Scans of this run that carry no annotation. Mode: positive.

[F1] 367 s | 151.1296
#MZ,Relative intensity
99.005,0.055
120.080,0.110
134.096,0.460
135.103,1.000
136.104,0.177
138.020,0.103
151.129,0.443

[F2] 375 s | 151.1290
#MZ,Relative intensity
120.080,0.158
121.086,0.049
134.094,0.342
135.105,1.000
136.107,0.214
138.016,0.043

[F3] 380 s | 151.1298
#MZ,Relative intensity
108.018,0.050
108.088,0.050
120.078,0.082
130.918,0.066
134.096,0.330
135.021,0.057
135.104,1.000
136.109,0.088
151.131,0.163

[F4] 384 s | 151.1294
#MZ,Relative intensity
52.019,0.044
106.065,0.031
107.069,0.032
118.067,0.030
120.082,0.144
121.072,0.062
122.095,0.033
130.010,0.036
134.095,0.431
135.033,0.042
135.104,1.000
136.108,0.185
137.113,0.030
149.115,0.029
151.130,0.167

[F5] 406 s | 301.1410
#MZ,Relative intensity
119.005,0.055
146.997,0.085
162.972,0.130
165.002,0.104
180.972,0.050
225.012,0.096
240.995,0.046
245.074,0.080
272.092,0.071
301.138,1.000

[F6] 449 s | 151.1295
#MZ,Relative intensity
106.062,0.023
108.014,0.023
118.061,0.025
120.081,0.167
121.079,0.036
122.096,0.021
134.097,0.484
135.041,0.033
135.104,1.000
136.105,0.190
137.103,0.039
148.106,0.042
149.113,0.024
151.130,0.272

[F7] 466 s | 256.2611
#MZ,Relative intensity
101.939,0.043
179.954,0.046
197.972,0.106
256.264,1.000

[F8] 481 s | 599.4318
#MZ,Relative intensity
303.210,0.168
304.254,0.054
319.050,0.049
319.192,0.863
320.192,0.110
321.216,0.125
337.204,1.000
338.206,0.116
339.179,0.060
339.211,0.047
355.122,0.067
355.207,0.185
356.198,0.047
528.505,0.062
597.323,0.068
597.425,0.048
599.440,0.136

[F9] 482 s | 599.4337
#MZ,Relative intensity
200.169,0.095
303.213,0.091
316.246,0.057
319.070,0.052
319.193,0.739
320.191,0.230
321.229,0.079
322.225,0.048
335.184,0.062
337.205,1.000
338.206,0.228
339.227,0.098
355.209,0.078
583.402,0.067
597.354,0.049
599.440,0.148

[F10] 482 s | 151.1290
#MZ,Relative intensity
82.956,0.027
93.049,0.028
107.067,0.032
118.062,0.048
120.078,0.077
122.097,0.034
132.082,0.021
134.095,0.356
135.104,1.000
135.174,0.031
136.103,0.100
151.130,0.288

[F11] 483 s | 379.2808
#MZ,Relative intensity
109.105,0.051
303.224,0.083
304.218,0.047
304.267,0.061
319.198,0.071
321.198,0.096
337.181,0.068
377.193,0.053
377.222,0.089
377.275,0.077
377.314,0.241
379.278,1.000

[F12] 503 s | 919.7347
#MZ,Relative intensity
135.113,0.121
261.118,0.101
263.249,0.088
265.241,0.112
317.183,0.169
317.217,0.209
318.211,0.087
321.239,0.092
337.265,0.088
565.942,0.088
565.982,0.157
623.513,0.123
636.467,0.106
637.463,0.214
638.478,0.135
639.473,0.168
640.479,0.141
641.516,0.123
642.476,0.091
677.914,0.112
677.973,0.131
789.955,0.185
915.595,0.109
915.668,0.189
916.634,0.426
916.683,0.388
917.713,0.570
919.738,1.000

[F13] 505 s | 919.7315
#MZ,Relative intensity
150.132,0.126
256.987,0.219
317.172,0.131
317.214,0.178
319.214,0.231
321.234,0.230
339.204,0.134
565.965,0.234
601.484,0.178
622.476,0.134
637.443,0.387
638.478,0.141
640.497,0.109
641.503,0.194
677.957,0.161
789.984,0.226
900.681,0.111
915.649,0.224
915.702,0.258
916.567,0.129
916.695,0.117
916.758,0.352
917.682,0.662
919.734,1.000

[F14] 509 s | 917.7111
#MZ,Relative intensity
277.202,0.266
301.221,0.221
317.211,0.237
319.205,0.329
319.217,0.276
321.215,0.223
601.500,0.154
614.386,0.154
617.466,0.250
619.501,0.142
635.475,0.195
637.411,0.225
637.466,0.205
638.489,0.268
639.461,0.294
639.524,0.241
640.502,0.156
677.930,0.132
677.974,0.237
789.983,0.268
913.679,0.134
913.729,0.239
915.657,0.986
915.701,0.475
917.714,1.000

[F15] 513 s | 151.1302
#MZ,Relative intensity
120.079,0.089
121.083,0.023
134.096,0.408
135.104,1.000
136.106,0.159
148.114,0.022
151.129,0.230

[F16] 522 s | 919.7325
#MZ,Relative intensity
173.076,0.244
261.103,0.264
261.138,0.203
565.915,0.305
565.955,0.646
620.513,0.312
637.491,0.296
639.502,0.277
677.979,0.376
789.984,0.666
915.663,0.450
916.732,0.489
917.709,0.640
919.736,1.000

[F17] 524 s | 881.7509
#MZ,Relative intensity
217.101,1.000
218.105,0.110
219.086,0.051
877.691,0.063
878.704,0.047
879.744,0.158

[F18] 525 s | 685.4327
#MZ,Relative intensity
683.390,0.088
683.496,0.047
685.432,1.000

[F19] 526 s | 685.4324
#MZ,Relative intensity
683.448,0.058
685.428,1.000

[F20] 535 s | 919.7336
#MZ,Relative intensity
141.126,0.311
173.072,0.320
319.219,0.351
599.534,0.444
635.406,0.511
635.450,0.538
637.473,0.391
639.441,0.360
677.971,0.320
789.951,0.320
789.963,0.609
915.721,0.333
916.627,0.369
916.672,0.418
916.731,0.418
917.632,0.431
917.720,0.858
919.742,1.000

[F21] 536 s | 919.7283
#MZ,Relative intensity
261.112,0.565
277.208,0.219
319.220,0.380
320.234,0.242
618.495,0.229
620.507,0.246
637.436,0.468
637.512,0.330
639.452,0.219
677.945,0.360
677.981,0.306
789.978,0.424
915.652,0.495
916.702,0.296
917.621,0.377
917.691,0.896
917.728,0.899
919.723,1.000

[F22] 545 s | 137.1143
#MZ,Relative intensity
93.072,0.233
106.058,0.223
118.067,0.473
120.079,0.402
121.089,1.000
122.094,0.220
134.090,0.449
135.101,0.683
137.118,0.767

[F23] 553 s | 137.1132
#MZ,Relative intensity
106.068,0.284
120.083,0.445
121.087,0.892
124.074,0.157
134.102,0.301
135.097,0.259
137.117,1.000

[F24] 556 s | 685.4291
#MZ,Relative intensity
252.276,0.055
264.255,0.037
266.275,0.040
282.282,0.053
283.260,0.037
300.287,0.063
666.565,0.049
666.617,0.055
667.629,0.062
683.436,0.050
683.541,0.066
685.432,1.000

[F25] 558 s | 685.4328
#MZ,Relative intensity
254.261,0.032
264.272,0.051
265.254,0.045
266.251,0.048
282.280,0.104
300.288,0.042
301.296,0.051
318.309,0.036
649.597,0.037
666.598,0.036
666.649,0.069
667.651,0.031
681.455,0.032
683.430,0.041
683.493,0.048
685.434,1.000

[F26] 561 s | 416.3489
#MZ,Relative intensity
109.100,0.106
111.079,0.054
114.091,0.064
125.092,0.055
135.114,0.094
149.137,0.144
156.125,0.057
181.159,0.059
212.201,0.064
282.280,0.077
303.282,0.076
303.314,0.087
321.304,0.247
322.326,0.090
338.340,1.000
339.342,0.432
340.345,0.104
349.185,0.067
414.266,0.081

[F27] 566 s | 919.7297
#MZ,Relative intensity
263.235,0.206
317.199,0.451
319.190,0.273
319.227,0.482
320.243,0.233
565.965,0.426
613.485,0.258
635.470,0.282
637.421,0.224
637.482,0.460
638.445,0.294
639.502,0.908
640.479,0.193
641.476,0.233
678.944,0.411
789.978,0.509
790.989,0.227
915.686,0.669
916.672,0.371
917.672,1.000
917.712,0.844

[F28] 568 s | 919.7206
#MZ,Relative intensity
135.116,0.121
317.211,0.188
319.208,0.162
319.229,0.148
637.414,0.145
639.522,0.141
677.933,0.159
678.947,0.104
789.973,0.222
915.692,0.219
916.611,0.227
916.726,0.195
917.707,0.666
919.724,1.000

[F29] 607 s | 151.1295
#MZ,Relative intensity
106.066,0.030
110.005,0.099
117.051,0.067
118.060,0.058
120.083,0.186
121.081,0.080
122.097,0.058
128.014,0.046
129.024,0.034
132.005,0.052
134.096,0.219
135.103,1.000
136.107,0.184
151.129,0.252

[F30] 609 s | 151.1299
#MZ,Relative intensity
108.078,0.050
110.012,0.109
110.998,0.043
118.067,0.036
120.082,0.229
122.096,0.034
128.020,0.036
129.019,0.036
132.003,0.041
134.098,0.604
135.104,1.000
136.106,0.070
151.132,0.196

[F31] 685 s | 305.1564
#MZ,Relative intensity
147.002,0.045
152.942,0.052
226.014,0.046
263.896,0.121
305.157,1.000

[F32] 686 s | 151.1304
#MZ,Relative intensity
106.070,0.104
120.083,0.052
134.097,0.325
135.103,1.000
136.103,0.229
138.011,0.054
148.112,0.046
151.131,0.372

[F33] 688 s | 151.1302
#MZ,Relative intensity
106.063,0.067
109.008,0.075
120.075,0.115
132.006,0.065
134.096,0.521
135.105,1.000
136.108,0.141
138.016,0.077
151.132,0.278

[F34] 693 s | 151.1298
#MZ,Relative intensity
104.011,0.081
108.086,0.085
120.080,0.158
122.093,0.076
134.094,0.440
135.104,1.000
136.106,0.214
151.131,0.373

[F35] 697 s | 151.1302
#MZ,Relative intensity
94.070,0.053
108.076,0.075
120.081,0.107
121.086,0.081
122.103,0.045
129.022,0.051
134.096,0.521
135.105,1.000
136.107,0.165
138.012,0.084
148.152,0.059
151.132,0.418

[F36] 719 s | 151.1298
#MZ,Relative intensity
120.081,0.134
121.085,0.038
134.095,0.336
135.105,1.000
136.106,0.087
137.112,0.029
151.131,0.187

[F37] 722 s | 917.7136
#MZ,Relative intensity
317.212,1.000
331.962,0.549
599.447,0.683
637.453,0.488
639.492,0.396
789.923,0.677
789.984,0.628
791.039,0.421
915.692,0.976
917.706,0.555

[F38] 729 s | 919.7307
#MZ,Relative intensity
619.538,0.239
677.982,0.526
789.891,0.228
789.984,0.567
916.715,0.377
917.629,0.273
917.691,0.239
919.736,1.000

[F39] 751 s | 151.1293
#MZ,Relative intensity
112.013,0.160
120.082,0.336
121.076,0.204
131.998,0.450
134.095,0.388
134.944,0.111
135.103,1.000
136.107,0.223
149.103,0.206
151.129,0.346

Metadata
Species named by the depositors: Fungi
Instrument: maXis
Study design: A collection of fungal isolates from varied environments profiled by LC-MS on a maXis instrument for the GNPS platform.
Method: maXis
Study: Fungi Collection
MassIVE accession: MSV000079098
